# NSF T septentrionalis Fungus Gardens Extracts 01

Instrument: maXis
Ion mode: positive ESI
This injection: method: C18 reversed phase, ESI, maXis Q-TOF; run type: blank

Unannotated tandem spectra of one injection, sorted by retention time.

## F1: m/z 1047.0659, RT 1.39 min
251.0779	13
497.1029	11
561.5994	13
577.4813	17
597.7367	10
647.8065	14
816.9056	10
830.8807	15
882.0222	11
882.9445	10
900.8517	11
922.0134	100
923.0061	22
1016.0491	11

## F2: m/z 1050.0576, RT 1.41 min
554.0011	11
576.8558	14
619.7955	10
830.7825	10
845.9623	10
846.9673	16
891.1234	14
922.0121	100
923.0069	33
924.0046	11
1029.8816	12
1047.9355	10
1047.9946	11
1048.2416	13

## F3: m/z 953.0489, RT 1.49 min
480.4915	11
507.4913	12
508.9347	9
677.9827	11
699.5001	13
704.8859	9
809.6202	9
829.9619	10
902.0004	12
922.0137	100
922.1201	9
923.0092	27
940.9823	13
950.4862	9

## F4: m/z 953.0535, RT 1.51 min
405.0858	14
424.4836	26
433.4805	20
442.4835	20
451.4893	22
451.9965	16
480.4821	13
521.4912	14
711.0681	15
768.7511	13
789.6423	14
901.9924	20
921.8571	13
922.0055	100

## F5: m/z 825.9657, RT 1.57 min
228.9111	2
458.8141	2
524.8725	2
581.9382	2
591.7281	2
595.0040	2
596.8253	2
626.8796	2
632.8705	2
693.9377	3
774.6895	2
821.9959	2
823.0246	4
825.9689	100

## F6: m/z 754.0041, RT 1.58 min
372.9838	3
422.8385	3
476.8799	3
530.8795	4
559.9199	4
561.9180	4
579.9240	7
599.9348	7
711.9580	100
712.0892	4
712.2059	4
712.9591	13
713.9540	24
714.0410	3

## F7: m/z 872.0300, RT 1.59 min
334.9548	27
336.9602	13
339.9702	12
386.9613	12
388.7014	11
506.2036	12
572.9179	11
588.7815	17
660.7966	19
675.9804	14
679.0976	16
829.9808	100
830.9791	24
853.0146	13

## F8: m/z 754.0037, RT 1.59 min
265.0014	3
299.9294	3
392.9513	3
458.9240	3
472.9217	3
488.9986	3
563.9839	3
579.9292	5
597.9524	3
711.9579	100
712.9505	10
712.9959	3
713.9548	33
714.9512	8

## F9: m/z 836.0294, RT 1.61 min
299.0526	4
357.0890	5
462.0022	5
519.0232	8
527.7275	5
557.0215	4
589.8278	4
676.0159	8
677.1763	4
678.6024	7
727.8135	4
808.0007	100
809.0199	5
836.0394	65

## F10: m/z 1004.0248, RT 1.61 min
395.4756	8
408.8217	7
426.0767	8
429.3468	6
519.9988	7
811.4473	7
811.6113	7
839.7034	8
851.9742	7
921.9967	21
922.0534	6
943.9931	100
944.9929	26
953.1000	6

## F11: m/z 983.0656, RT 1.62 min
239.0891	4
307.8573	4
459.5545	5
672.6035	4
674.9933	6
724.8656	4
785.1689	4
816.0126	4
817.8931	5
922.0081	100
923.0045	15
923.9987	4
943.9791	11
945.2170	4

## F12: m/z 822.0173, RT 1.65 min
358.8928	9
400.7675	6
428.8377	12
472.7458	7
484.8823	9
489.0681	8
528.7958	8
565.9628	7
604.8463	13
632.9144	9
686.7786	8
693.9507	10
695.9352	8
822.0170	100

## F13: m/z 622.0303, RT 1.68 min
250.0765	6
254.9221	8
287.9424	7
333.9500	11
393.9755	10
414.0156	7
438.9520	9
442.8655	6
454.5343	9
476.9404	6
477.9868	10
540.0174	9
579.3895	7
622.0263	100

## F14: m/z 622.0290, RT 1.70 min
291.9614	6
334.8123	8
362.8690	8
384.8908	7
393.9749	10
394.9634	9
474.9066	8
478.9706	6
480.9205	8
503.3276	11
510.2446	6
522.9277	6
540.0196	11
622.0305	100

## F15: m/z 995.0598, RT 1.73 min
307.1097	7
472.1973	9
529.0048	5
533.5184	12
586.0975	8
728.2216	6
751.1777	7
770.7102	6
792.8474	5
830.0973	6
857.8268	5
922.0096	100
923.0096	27
940.8986	5

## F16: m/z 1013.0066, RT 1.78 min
182.9936	17
532.0120	21
555.0441	15
561.5062	13
563.0123	12
694.6928	14
710.3679	15
765.1707	16
784.7454	13
860.7573	16
864.8245	17
922.0086	100
922.0740	33
930.7577	14

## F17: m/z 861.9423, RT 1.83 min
256.0243	9
428.8786	24
500.7354	13
519.0045	15
562.7824	10
598.8397	12
600.8945	8
668.8931	11
700.7199	10
729.9241	10
735.9349	10
808.0259	11
844.2603	8
861.9490	100

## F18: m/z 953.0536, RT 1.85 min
395.4771	27
395.9846	12
424.4871	11
425.0405	9
451.4933	10
480.4926	10
498.4903	9
533.8312	12
724.0266	11
749.7773	11
772.8070	11
902.0314	11
922.0026	100
923.0154	20

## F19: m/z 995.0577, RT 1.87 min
193.0842	6
426.8960	5
466.1358	8
519.5059	10
582.8585	8
600.7686	7
713.9481	7
718.8778	5
744.7975	6
760.7752	6
797.6758	7
844.9933	10
922.0095	100
923.0129	22

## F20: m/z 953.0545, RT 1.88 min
385.8887	8
424.4600	9
433.4641	8
480.4780	9
489.4813	17
493.5237	11
552.8665	8
638.1517	12
789.9867	10
790.7450	9
856.1222	8
922.0156	100
923.0128	10
928.6890	10

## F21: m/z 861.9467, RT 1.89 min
293.0127	20
297.9929	17
333.1508	10
335.9867	21
459.0344	11
551.4116	14
573.7541	9
610.0912	10
646.9360	15
658.8736	10
718.0959	16
761.0127	10
770.8203	13
861.9525	100

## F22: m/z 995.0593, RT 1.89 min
490.9001	4
557.5098	7
580.7786	5
588.9575	8
640.7589	4
652.8539	5
695.8762	5
734.2849	5
818.7478	4
922.0039	100
922.1877	6
922.3325	5
923.0153	19
924.0123	13

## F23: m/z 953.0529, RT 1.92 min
415.9141	32
424.3382	18
482.9802	28
489.4703	13
507.4997	35
658.7161	19
690.8436	16
690.9865	16
693.7191	16
759.9023	14
871.3047	17
902.0126	20
922.0048	100
923.0165	39

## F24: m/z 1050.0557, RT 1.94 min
367.1737	13
376.8987	13
481.3025	17
613.8048	16
636.9749	12
724.2281	12
753.6189	14
772.7659	12
827.0286	14
881.9847	17
891.6825	12
922.0098	100
922.9963	30
1013.9117	23

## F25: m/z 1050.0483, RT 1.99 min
565.9957	13
728.5986	8
732.9172	9
767.9808	8
769.9802	8
828.3436	13
837.4865	7
842.2537	9
851.5804	8
881.9927	7
922.0082	100
923.0535	9
991.8345	10
1048.0077	11

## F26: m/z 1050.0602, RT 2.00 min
293.0386	13
481.0306	13
541.0059	12
576.8976	11
724.8418	12
789.9789	16
916.0814	12
922.0048	100
922.3899	13
923.0181	41
1011.9240	21
1027.9022	17
1047.9136	19
1047.9449	16

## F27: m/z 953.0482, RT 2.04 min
279.2317	11
334.9107	10
416.4990	12
450.8410	17
480.9869	12
507.4979	22
640.7359	11
661.1553	12
676.7227	13
697.9669	15
789.9738	12
832.8267	10
922.0041	100
923.0455	11

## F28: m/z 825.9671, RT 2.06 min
324.9177	2
325.0108	3
472.8610	2
521.2952	2
544.9380	2
581.9382	2
654.8913	2
680.9730	2
693.9355	4
705.1299	2
733.1743	2
822.0063	6
823.0314	3
825.9707	100

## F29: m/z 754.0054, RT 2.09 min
214.0350	4
293.0472	4
364.9654	4
378.9050	4
430.8052	4
444.9363	4
447.9177	5
579.9606	13
581.9438	6
711.9618	100
712.9556	25
713.9555	49
714.9502	4
738.4948	4

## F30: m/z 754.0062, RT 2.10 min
484.9758	2
516.9966	3
532.9186	2
551.8180	3
579.9368	10
612.9369	3
675.9839	4
695.6535	3
711.8268	2
711.9556	100
712.9664	17
713.9586	41
714.1278	3
714.9725	3

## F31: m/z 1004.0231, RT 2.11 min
545.9153	14
552.0340	18
697.9102	12
700.9283	13
783.4998	15
830.0043	15
841.7428	15
881.1429	19
883.0394	17
903.0177	15
922.0111	34
922.0728	16
923.0168	23
943.9816	100

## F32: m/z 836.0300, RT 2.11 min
239.0900	11
268.0004	10
286.9080	10
340.7619	9
355.0773	9
357.0669	17
359.0227	13
452.7938	9
593.9256	10
603.9462	9
630.6792	10
807.9994	100
808.9931	37
836.0268	85

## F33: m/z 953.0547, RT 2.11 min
281.1693	10
386.4721	13
451.4827	10
480.4993	16
499.9982	9
684.8095	11
726.8762	9
768.9332	9
839.3394	10
901.9767	21
902.0355	13
902.1326	11
922.0164	100
923.0053	24

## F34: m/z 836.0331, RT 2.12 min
209.0794	6
454.6885	7
461.9979	6
486.9823	6
572.3270	8
576.9425	6
596.9128	6
607.8228	7
607.9462	6
676.0019	7
807.9996	100
808.9833	12
809.0302	10
836.0425	80

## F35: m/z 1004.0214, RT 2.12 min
481.0279	23
519.5177	20
544.7234	14
594.8401	15
620.7673	16
726.7568	17
728.8992	15
792.8561	17
869.8026	16
893.9670	15
943.9946	100
945.0027	38
945.9808	17
946.8074	12

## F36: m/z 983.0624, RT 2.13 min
111.0409	6
334.9708	6
404.8876	8
511.2066	6
591.8054	6
616.7640	5
666.8524	8
703.8372	6
874.6954	8
892.6061	6
922.0110	100
923.0140	36
924.0124	6
979.9642	5

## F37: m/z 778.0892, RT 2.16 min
281.0457	12
310.9503	9
365.1025	8
378.8091	8
382.0439	13
480.9120	12
524.9448	8
526.4223	9
561.9698	11
614.8984	13
693.9921	100
695.0095	29
700.9885	9
750.7496	9

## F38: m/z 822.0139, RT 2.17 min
281.1713	55
289.9857	81
436.3643	71
496.8907	72
534.7592	57
579.0594	49
602.8365	88
608.7664	55
644.4182	92
681.7717	54
693.9478	100
710.0745	51
726.7312	83
744.3232	47

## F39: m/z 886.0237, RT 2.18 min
233.1240	7
290.0010	11
356.1093	9
411.9345	8
522.9257	7
532.9531	8
544.0718	7
554.8864	9
638.8431	9
786.9032	7
789.1516	8
843.9882	100
844.9832	27
845.1165	7

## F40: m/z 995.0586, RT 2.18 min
417.9025	11
428.0610	14
622.7977	6
649.7960	8
715.7006	9
728.2612	10
743.6579	7
760.6911	6
790.8262	7
796.7630	8
916.5408	6
922.0146	100
923.0029	18
995.0453	8

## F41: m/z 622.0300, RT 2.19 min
272.9228	6
290.9565	6
308.7693	7
312.8687	6
332.8853	12
337.1035	7
393.9925	20
407.8364	7
434.8871	6
477.9891	10
512.8293	8
537.8929	9
540.0114	15
622.0302	100

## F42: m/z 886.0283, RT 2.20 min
297.2084	8
312.9583	10
313.1738	8
589.0728	9
622.8353	9
642.6636	7
719.9264	8
741.7673	12
754.9573	8
843.9730	100
844.0605	18
844.1496	13
845.0072	11
845.9654	8

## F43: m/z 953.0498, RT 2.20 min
233.1321	15
348.9766	22
433.9566	23
436.0931	17
445.5302	19
448.8950	15
480.4822	32
777.7535	16
809.0089	14
902.0046	19
922.0085	100
923.0087	46
940.9864	18
950.0032	22

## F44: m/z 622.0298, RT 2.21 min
185.9501	6
327.0398	6
333.0402	6
445.9689	9
447.5282	13
453.9461	6
465.9765	11
470.0442	11
477.9886	16
493.1648	9
539.9946	10
562.2089	8
585.7648	8
622.0244	100

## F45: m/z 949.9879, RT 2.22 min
415.8555	16
663.9043	14
682.8636	13
683.4798	12
755.6973	12
922.0160	100
922.1909	15
940.9634	13
942.0096	13
942.1717	13
945.0072	12
945.9978	36
946.9874	13
949.9883	13

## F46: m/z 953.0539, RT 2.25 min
386.9920	15
424.9683	12
471.0284	9
498.4906	14
513.9668	11
522.0055	10
586.8777	8
615.6787	11
709.7198	10
717.7048	12
873.5396	9
901.9941	12
922.0013	100
923.0149	24

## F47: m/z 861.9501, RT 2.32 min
256.9529	23
261.0744	12
447.8939	11
464.9422	17
474.9231	11
526.8605	12
546.8771	12
579.8096	14
610.9549	9
638.8954	10
719.7202	9
736.2084	17
760.9575	13
861.9463	100

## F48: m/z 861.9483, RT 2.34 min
357.8343	13
414.0949	13
510.7835	12
581.7912	11
583.7108	12
595.6683	12
596.8660	10
693.9925	13
702.7341	12
737.9387	10
762.9422	13
784.1588	12
837.8675	15
861.9482	100

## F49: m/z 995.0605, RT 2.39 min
253.1803	7
380.4641	7
433.4770	6
480.5009	8
481.8053	5
594.8850	5
595.6849	5
599.6945	6
663.9338	6
713.4102	6
800.7433	5
922.0089	100
922.1351	9
923.0073	25

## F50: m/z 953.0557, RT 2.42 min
357.9432	16
365.0026	18
442.1174	17
480.4968	20
498.4775	16
578.9885	13
594.9504	18
710.8264	13
862.5754	21
922.0130	100
922.1479	17
923.0137	63
943.0089	13
949.9800	14

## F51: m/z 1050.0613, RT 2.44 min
328.7358	10
369.7783	12
526.5059	10
667.7449	11
676.9302	9
800.0463	10
828.7735	10
831.8826	9
832.8342	10
900.9346	11
922.0062	100
944.0027	16
1013.9288	20
1029.9141	13

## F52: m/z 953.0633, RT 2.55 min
395.4729	24
424.4774	55
451.4951	23
480.4775	22
593.6901	22
619.3008	25
704.8748	21
770.9534	20
810.8095	20
901.9891	22
921.9991	100
923.0072	46
923.0889	21
924.0675	31

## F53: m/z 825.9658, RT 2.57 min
358.8883	2
376.9160	3
518.8353	2
569.2365	2
596.8708	2
598.8411	2
613.7442	2
620.5808	2
693.9393	2
705.8998	2
748.1658	2
783.9145	2
822.0226	4
825.9667	100

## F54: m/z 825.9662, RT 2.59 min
396.8332	2
492.8940	2
505.2059	2
545.9613	2
581.9302	2
582.9348	2
585.4974	2
668.8627	2
677.1188	2
687.0081	2
693.9551	3
694.0076	2
822.0123	5
825.9626	100

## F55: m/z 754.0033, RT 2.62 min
283.9035	6
315.0750	4
448.9300	4
466.9395	6
486.2850	6
493.1147	4
541.9095	5
570.7426	5
572.6795	4
579.9468	5
580.9670	4
711.9634	100
712.9629	28
713.9536	29

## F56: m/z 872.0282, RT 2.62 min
185.0132	11
406.9122	10
452.9590	12
493.9506	9
572.8928	10
576.8742	14
581.9615	12
695.1998	11
700.8292	10
765.8420	10
829.9828	100
830.9926	16
843.9775	17
858.8542	9

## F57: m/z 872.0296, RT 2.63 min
400.8430	13
472.8862	12
543.0002	11
563.0642	10
601.8869	13
632.8596	9
664.8951	8
687.7884	10
731.9124	9
774.8154	11
794.8977	10
829.9767	100
830.9871	23
831.9819	12

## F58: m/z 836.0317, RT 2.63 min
299.0549	7
431.2900	10
448.8637	6
504.8550	11
562.0665	9
595.0667	6
618.0916	6
630.5988	7
678.9329	6
749.9191	9
808.0017	100
809.0181	13
809.0610	7
836.0344	66

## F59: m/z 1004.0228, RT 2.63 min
480.4801	7
540.5158	15
552.5013	11
583.9950	7
672.7675	8
700.8541	7
756.7891	10
788.9249	9
821.2715	13
826.7236	9
881.9594	7
895.7846	7
943.9908	100
944.9948	29

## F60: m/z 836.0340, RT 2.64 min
277.8998	8
325.0256	8
369.2130	8
402.9631	8
530.1146	6
530.8436	6
675.9580	10
696.9897	6
698.4984	8
728.7534	8
807.9956	100
808.0844	13
809.0060	12
836.0222	66

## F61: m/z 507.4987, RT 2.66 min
202.9791	46
229.1427	60
275.0395	50
301.1469	50
334.8698	69
395.4766	94
404.4979	76
407.0223	50
410.0661	63
424.4792	60
442.4886	88
443.2182	48
454.0736	100
470.9744	67

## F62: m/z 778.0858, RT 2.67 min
309.0109	9
355.0583	10
497.9238	7
514.8917	7
538.8381	12
541.9678	10
590.7211	10
604.2706	7
660.5227	8
681.9885	7
693.9956	100
694.9909	11
719.1212	8
736.0082	7

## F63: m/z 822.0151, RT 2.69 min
344.0339	12
431.0550	11
478.8940	13
480.9326	13
489.8444	11
507.8535	16
524.8200	12
545.7176	13
581.9440	13
649.7650	11
690.0210	13
693.9770	12
751.3472	13
822.0106	100

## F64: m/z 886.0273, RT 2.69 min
292.9029	19
338.9572	26
468.7604	12
530.7131	13
542.8862	12
577.1618	11
625.9544	20
664.0208	10
711.9867	12
732.7087	17
740.7155	10
770.0343	13
843.9774	100
844.9919	57

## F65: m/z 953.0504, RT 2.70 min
337.2110	11
415.0123	14
434.1125	12
466.2889	17
533.9052	12
561.6667	15
608.8664	12
639.3978	17
713.9667	16
763.4286	16
902.0013	11
922.0200	100
923.0294	20
923.0878	18

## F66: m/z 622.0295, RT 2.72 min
278.8527	8
308.9388	8
310.9898	9
335.0279	8
378.9498	8
410.8623	8
416.8908	10
477.2378	8
477.9922	12
508.9413	9
512.0208	7
540.0108	21
602.0190	8
622.0323	100

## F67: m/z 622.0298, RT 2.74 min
252.8470	5
346.9353	7
396.9570	4
406.8215	5
413.9789	8
416.9850	8
430.8495	8
477.9829	15
500.8039	5
531.1030	5
540.0165	7
559.0082	6
585.3959	8
622.0281	100

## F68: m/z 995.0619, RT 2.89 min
233.1279	8
386.4460	9
405.0891	12
447.0796	9
463.7520	7
546.9224	7
561.5059	9
635.6852	8
687.0156	8
767.9927	8
787.1122	8
922.0154	100
922.1053	14
923.0033	28

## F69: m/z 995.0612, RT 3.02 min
304.9729	10
442.9627	11
489.4899	8
498.4812	7
721.5655	10
774.0341	7
785.5388	10
803.9921	7
827.8914	6
875.9096	5
922.0120	100
923.0131	13
924.0037	8
935.9664	6

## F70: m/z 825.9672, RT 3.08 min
274.0012	2
416.6711	2
421.9425	2
503.3740	2
563.9262	2
574.9274	2
582.9244	3
656.0300	2
690.0011	2
693.9461	2
694.9594	2
822.0254	7
823.0225	4
825.9661	100

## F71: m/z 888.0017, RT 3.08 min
313.1833	13
343.9912	12
363.1348	8
366.7890	9
519.3853	10
524.0451	9
530.9554	11
560.8833	9
592.9257	10
678.8221	10
843.9822	100
844.1470	10
844.9572	14
844.9969	13

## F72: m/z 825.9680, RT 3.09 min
337.9088	2
391.7931	2
452.9200	2
514.0048	2
530.9965	2
579.9485	2
581.9354	2
605.4196	2
621.4258	3
674.9011	2
691.7664	2
695.9374	3
822.0236	7
825.9678	100

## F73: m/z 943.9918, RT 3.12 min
303.9871	5
324.9780	4
344.9941	3
423.9796	6
424.4598	5
476.9967	5
480.4911	10
489.4940	3
490.4195	4
498.4796	3
621.9521	3
687.8820	3
716.9701	4
943.9899	100

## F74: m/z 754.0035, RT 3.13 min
219.0994	4
359.8065	4
479.4445	4
499.7199	3
529.0157	3
542.9211	4
575.0740	3
579.9430	5
581.9487	4
591.8901	4
598.1304	3
711.9563	100
712.9616	17
713.9564	27

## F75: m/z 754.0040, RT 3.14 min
446.8777	4
464.8727	4
484.9160	4
532.8056	3
537.9130	4
564.8461	4
581.9391	5
590.7266	4
706.5833	4
711.9561	100
712.9556	13
713.9551	33
714.9386	7
714.9748	5

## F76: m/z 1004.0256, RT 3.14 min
300.1604	12
431.9106	12
487.2288	15
530.6730	15
610.8405	9
658.5989	8
812.9854	8
842.0007	10
874.6276	8
916.1409	12
922.0106	19
943.9905	100
944.9836	36
996.9188	8

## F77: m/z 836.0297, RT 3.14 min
238.9779	14
341.7429	9
381.9846	9
460.8228	12
512.8778	10
543.9329	9
554.7772	10
606.0518	10
606.9332	13
722.9690	11
733.9930	8
807.9975	100
808.9995	26
836.0350	63

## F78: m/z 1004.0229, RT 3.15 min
421.9789	12
446.0647	12
548.0342	13
682.5729	10
697.4951	20
713.9924	13
761.9050	11
787.9794	10
808.9473	10
848.5163	12
864.8612	12
922.0292	34
943.9860	100
945.0032	21

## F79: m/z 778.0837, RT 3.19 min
327.1135	7
413.0836	7
414.8739	7
468.8526	9
472.9167	9
511.9755	8
526.0864	8
528.9346	10
550.0197	11
602.0050	9
608.9649	8
635.7230	8
693.9951	100
694.9958	12

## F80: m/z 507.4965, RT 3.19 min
268.8391	35
288.9697	47
320.7717	38
331.8981	36
350.9651	35
364.8133	37
395.4814	100
396.0149	29
404.4880	39
414.9519	48
418.9124	31
426.4657	35
442.4839	29
451.4893	39

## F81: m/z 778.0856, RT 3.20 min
287.9626	8
298.8451	7
424.8050	7
435.8120	6
466.7666	6
475.9005	8
504.9081	8
561.0742	9
563.2291	6
615.9033	6
657.1385	10
693.9946	100
694.9935	27
696.0229	8

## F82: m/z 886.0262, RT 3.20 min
197.0482	11
282.9099	19
285.9304	10
302.0168	10
365.1373	14
400.8426	10
418.8139	10
549.8478	9
655.1750	10
762.8492	11
825.9490	16
843.9823	100
844.2474	10
844.9698	13

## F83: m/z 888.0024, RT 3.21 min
271.1515	16
318.9668	18
432.9699	11
437.9054	18
481.8779	11
559.8964	10
586.7122	13
650.8597	10
661.7360	12
662.9310	11
691.9602	12
727.7260	12
843.9911	100
844.9860	17

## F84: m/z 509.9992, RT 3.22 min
230.9891	61
246.9285	66
286.9776	47
312.9617	50
363.2434	66
366.0649	48
386.4779	93
389.9360	54
395.4824	64
404.4967	71
414.4649	54
423.9681	63
424.4572	53
451.4939	100

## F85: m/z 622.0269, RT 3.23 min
280.9173	12
306.1026	8
307.9943	8
326.8018	9
327.1018	12
354.0949	9
441.9514	10
444.9061	9
453.9542	9
455.9894	11
462.3678	10
540.0073	13
576.0778	10
622.0302	100

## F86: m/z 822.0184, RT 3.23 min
332.1938	7
348.8494	7
351.8955	8
418.0415	10
483.0931	8
490.9292	9
523.7819	8
529.1914	8
543.8199	8
555.0462	7
562.6037	9
590.6559	9
789.8882	9
822.0172	100

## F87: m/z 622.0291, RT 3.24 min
279.0093	10
291.9446	9
312.7999	13
327.0207	9
393.1593	11
413.8650	9
418.0074	12
444.8654	9
445.2713	14
475.9872	10
505.7668	9
540.0037	32
541.0193	8
622.0322	100

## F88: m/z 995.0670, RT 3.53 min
392.0337	6
455.0885	6
488.9354	6
509.8080	7
531.9986	8
559.2269	9
594.6663	6
691.6179	7
695.0739	6
721.8870	6
861.0464	6
922.0114	100
923.0104	27
924.0098	7

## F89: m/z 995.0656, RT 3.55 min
355.9614	9
395.4814	9
429.1600	10
486.9825	10
528.5183	11
533.5114	8
666.6194	11
678.6900	9
686.9200	10
707.0170	9
731.9474	9
749.0347	9
922.0086	100
923.0079	36

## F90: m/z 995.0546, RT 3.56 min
256.0547	9
265.1425	11
304.9399	8
381.9189	9
451.4366	8
488.9474	9
521.9909	8
628.0576	7
683.6138	7
778.6185	7
903.9543	7
922.0018	100
923.0086	42
924.0496	12

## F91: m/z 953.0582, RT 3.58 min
424.4652	29
442.5064	20
480.4850	28
507.9941	16
664.8368	16
689.7862	17
698.9055	19
719.9688	25
742.9315	20
744.3006	16
763.5537	16
922.0029	100
922.1046	22
923.0203	16
